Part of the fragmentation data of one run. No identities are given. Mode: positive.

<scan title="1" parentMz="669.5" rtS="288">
<ms2>
<pt productMz="152.1" i="0.06"/>
<pt productMz="196.1" i="1.00"/>
<pt productMz="197.1" i="0.06"/>
<pt productMz="218.0" i="0.37"/>
<pt productMz="234.0" i="0.69"/>
<pt productMz="235.0" i="0.05"/>
<pt productMz="236.0" i="0.07"/>
<pt productMz="256.0" i="0.09"/>
<pt productMz="272.0" i="0.08"/>
<pt productMz="296.0" i="0.10"/>
<pt productMz="391.1" i="0.14"/>
<pt productMz="413.1" i="0.59"/>
<pt productMz="414.1" i="0.14"/>
<pt productMz="415.1" i="0.14"/>
<pt productMz="429.1" i="0.29"/>
<pt productMz="451.0" i="0.05"/>
<pt productMz="608.1" i="0.11"/>
<pt productMz="624.1" i="0.10"/>
</ms2>
</scan>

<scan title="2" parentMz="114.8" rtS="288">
<ms2>
<pt productMz="61.0" i="0.10"/>
<pt productMz="63.0" i="0.86"/>
<pt productMz="74.0" i="0.41"/>
<pt productMz="74.5" i="0.65"/>
<pt productMz="75.0" i="0.48"/>
<pt productMz="77.0" i="0.18"/>
<pt productMz="78.0" i="0.13"/>
<pt productMz="82.0" i="0.83"/>
<pt productMz="82.5" i="1.00"/>
<pt productMz="83.0" i="0.17"/>
<pt productMz="85.0" i="0.37"/>
<pt productMz="86.0" i="0.15"/>
<pt productMz="87.0" i="0.10"/>
<pt productMz="90.0" i="0.10"/>
<pt productMz="95.0" i="0.33"/>
<pt productMz="102.0" i="0.28"/>
<pt productMz="103.0" i="0.30"/>
<pt productMz="112.0" i="0.20"/>
</ms2>
</scan>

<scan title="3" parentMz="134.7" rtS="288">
<ms2>
<pt productMz="51.0" i="0.09"/>
<pt productMz="51.5" i="0.23"/>
<pt productMz="56.0" i="0.13"/>
<pt productMz="57.1" i="0.13"/>
<pt productMz="59.0" i="0.28"/>
<pt productMz="63.0" i="0.21"/>
<pt productMz="69.1" i="0.38"/>
<pt productMz="74.5" i="0.07"/>
<pt productMz="75.0" i="0.10"/>
<pt productMz="75.5" i="0.10"/>
<pt productMz="82.0" i="0.07"/>
<pt productMz="82.5" i="0.15"/>
<pt productMz="83.0" i="0.15"/>
<pt productMz="83.5" i="0.14"/>
<pt productMz="86.1" i="1.00"/>
<pt productMz="87.1" i="0.05"/>
<pt productMz="91.1" i="0.13"/>
</ms2>
</scan>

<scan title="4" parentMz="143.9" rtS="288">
<ms2>
<pt productMz="56.0" i="0.13"/>
<pt productMz="57.9" i="0.71"/>
<pt productMz="59.9" i="0.23"/>
<pt productMz="61.0" i="0.15"/>
<pt productMz="62.0" i="0.27"/>
<pt productMz="63.0" i="1.00"/>
<pt productMz="78.0" i="0.20"/>
<pt productMz="84.0" i="0.46"/>
<pt productMz="84.1" i="0.12"/>
<pt productMz="91.1" i="0.18"/>
<pt productMz="118.9" i="0.12"/>
<pt productMz="119.0" i="0.12"/>
<pt productMz="119.9" i="0.18"/>
<pt productMz="120.9" i="0.28"/>
<pt productMz="122.9" i="0.12"/>
<pt productMz="134.9" i="0.12"/>
<pt productMz="135.9" i="0.50"/>
<pt productMz="137.9" i="0.17"/>
</ms2>
</scan>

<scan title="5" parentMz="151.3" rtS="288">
<ms2>
<pt productMz="55.0" i="0.07"/>
<pt productMz="72.9" i="0.06"/>
<pt productMz="80.0" i="0.04"/>
<pt productMz="82.0" i="0.04"/>
<pt productMz="107.0" i="0.04"/>
<pt productMz="110.0" i="0.34"/>
<pt productMz="135.0" i="1.00"/>
<pt productMz="136.0" i="0.05"/>
</ms2>
</scan>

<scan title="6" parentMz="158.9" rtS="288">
<ms2>
<pt productMz="57.0" i="0.06"/>
<pt productMz="58.1" i="0.27"/>
<pt productMz="61.0" i="0.12"/>
<pt productMz="62.0" i="0.04"/>
<pt productMz="64.0" i="0.54"/>
<pt productMz="70.1" i="0.09"/>
<pt productMz="79.0" i="1.00"/>
<pt productMz="81.0" i="0.04"/>
<pt productMz="98.1" i="0.05"/>
<pt productMz="100.1" i="0.08"/>
<pt productMz="119.9" i="0.13"/>
<pt productMz="140.1" i="0.04"/>
</ms2>
</scan>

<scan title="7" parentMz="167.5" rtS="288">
<ms2>
<pt productMz="51.0" i="0.11"/>
<pt productMz="57.9" i="0.35"/>
<pt productMz="59.9" i="0.09"/>
<pt productMz="65.0" i="0.11"/>
<pt productMz="77.0" i="1.00"/>
<pt productMz="82.0" i="0.12"/>
<pt productMz="82.5" i="0.16"/>
<pt productMz="90.0" i="0.12"/>
<pt productMz="91.1" i="0.42"/>
<pt productMz="95.0" i="0.96"/>
<pt productMz="103.1" i="0.07"/>
<pt productMz="119.0" i="0.51"/>
<pt productMz="119.9" i="0.10"/>
<pt productMz="120.1" i="0.06"/>
<pt productMz="120.9" i="0.18"/>
<pt productMz="123.0" i="0.59"/>
<pt productMz="124.0" i="0.06"/>
<pt productMz="135.9" i="0.05"/>
</ms2>
</scan>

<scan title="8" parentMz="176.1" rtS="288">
<ms2>
<pt productMz="55.1" i="0.23"/>
<pt productMz="58.1" i="0.06"/>
<pt productMz="59.0" i="0.06"/>
<pt productMz="70.1" i="0.08"/>
<pt productMz="72.1" i="0.72"/>
<pt productMz="91.1" i="0.14"/>
<pt productMz="101.0" i="1.00"/>
<pt productMz="101.9" i="0.05"/>
<pt productMz="102.0" i="0.07"/>
<pt productMz="117.0" i="0.04"/>
<pt productMz="119.0" i="0.11"/>
<pt productMz="136.1" i="0.07"/>
</ms2>
</scan>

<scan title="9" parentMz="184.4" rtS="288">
<ms2>
<pt productMz="65.0" i="0.09"/>
<pt productMz="77.0" i="0.22"/>
<pt productMz="91.1" i="1.00"/>
<pt productMz="92.1" i="0.07"/>
<pt productMz="95.0" i="0.28"/>
<pt productMz="107.0" i="0.13"/>
<pt productMz="118.1" i="0.04"/>
<pt productMz="119.0" i="0.50"/>
<pt productMz="120.1" i="0.05"/>
<pt productMz="123.0" i="0.44"/>
<pt productMz="131.0" i="0.04"/>
<pt productMz="136.1" i="0.59"/>
<pt productMz="137.1" i="0.05"/>
<pt productMz="147.0" i="0.08"/>
<pt productMz="174.0" i="0.19"/>
</ms2>
</scan>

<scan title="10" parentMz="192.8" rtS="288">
<ms2>
<pt productMz="56.0" i="0.11"/>
<pt productMz="57.0" i="0.04"/>
<pt productMz="70.1" i="0.23"/>
<pt productMz="72.1" i="0.08"/>
<pt productMz="84.1" i="0.10"/>
<pt productMz="86.1" i="0.06"/>
<pt productMz="87.1" i="0.07"/>
<pt productMz="100.1" i="1.00"/>
<pt productMz="107.0" i="0.09"/>
<pt productMz="108.0" i="0.05"/>
<pt productMz="114.1" i="0.29"/>
<pt productMz="119.9" i="0.05"/>
<pt productMz="135.0" i="0.12"/>
<pt productMz="152.0" i="0.12"/>
<pt productMz="174.0" i="0.07"/>
<pt productMz="175.0" i="0.09"/>
<pt productMz="176.0" i="0.12"/>
<pt productMz="190.0" i="0.21"/>
</ms2>
</scan>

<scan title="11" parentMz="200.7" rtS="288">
<ms2>
<pt productMz="56.0" i="0.08"/>
<pt productMz="70.1" i="0.25"/>
<pt productMz="71.1" i="0.09"/>
<pt productMz="100.1" i="1.00"/>
<pt productMz="101.0" i="0.15"/>
<pt productMz="101.1" i="0.47"/>
<pt productMz="102.1" i="0.07"/>
<pt productMz="103.9" i="0.07"/>
<pt productMz="114.1" i="0.18"/>
<pt productMz="115.1" i="0.12"/>
<pt productMz="117.0" i="0.06"/>
<pt productMz="118.9" i="0.08"/>
<pt productMz="119.9" i="0.06"/>
<pt productMz="120.9" i="0.07"/>
<pt productMz="135.9" i="0.13"/>
<pt productMz="179.0" i="0.09"/>
<pt productMz="197.1" i="0.88"/>
<pt productMz="198.1" i="0.71"/>
</ms2>
</scan>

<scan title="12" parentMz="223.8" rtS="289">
<ms2>
<pt productMz="70.1" i="0.18"/>
<pt productMz="79.0" i="0.07"/>
<pt productMz="84.0" i="0.15"/>
<pt productMz="86.1" i="0.44"/>
<pt productMz="100.1" i="0.07"/>
<pt productMz="101.0" i="0.07"/>
<pt productMz="103.0" i="0.80"/>
<pt productMz="104.0" i="0.12"/>
<pt productMz="105.0" i="0.10"/>
<pt productMz="112.0" i="1.00"/>
<pt productMz="116.1" i="0.10"/>
<pt productMz="143.0" i="0.09"/>
<pt productMz="147.0" i="0.53"/>
<pt productMz="149.0" i="0.07"/>
<pt productMz="196.1" i="0.08"/>
<pt productMz="209.1" i="0.06"/>
<pt productMz="218.0" i="0.07"/>
<pt productMz="220.0" i="0.07"/>
</ms2>
</scan>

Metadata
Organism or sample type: Brachypodium distachyon
Acquired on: TripleTOF 6600
Study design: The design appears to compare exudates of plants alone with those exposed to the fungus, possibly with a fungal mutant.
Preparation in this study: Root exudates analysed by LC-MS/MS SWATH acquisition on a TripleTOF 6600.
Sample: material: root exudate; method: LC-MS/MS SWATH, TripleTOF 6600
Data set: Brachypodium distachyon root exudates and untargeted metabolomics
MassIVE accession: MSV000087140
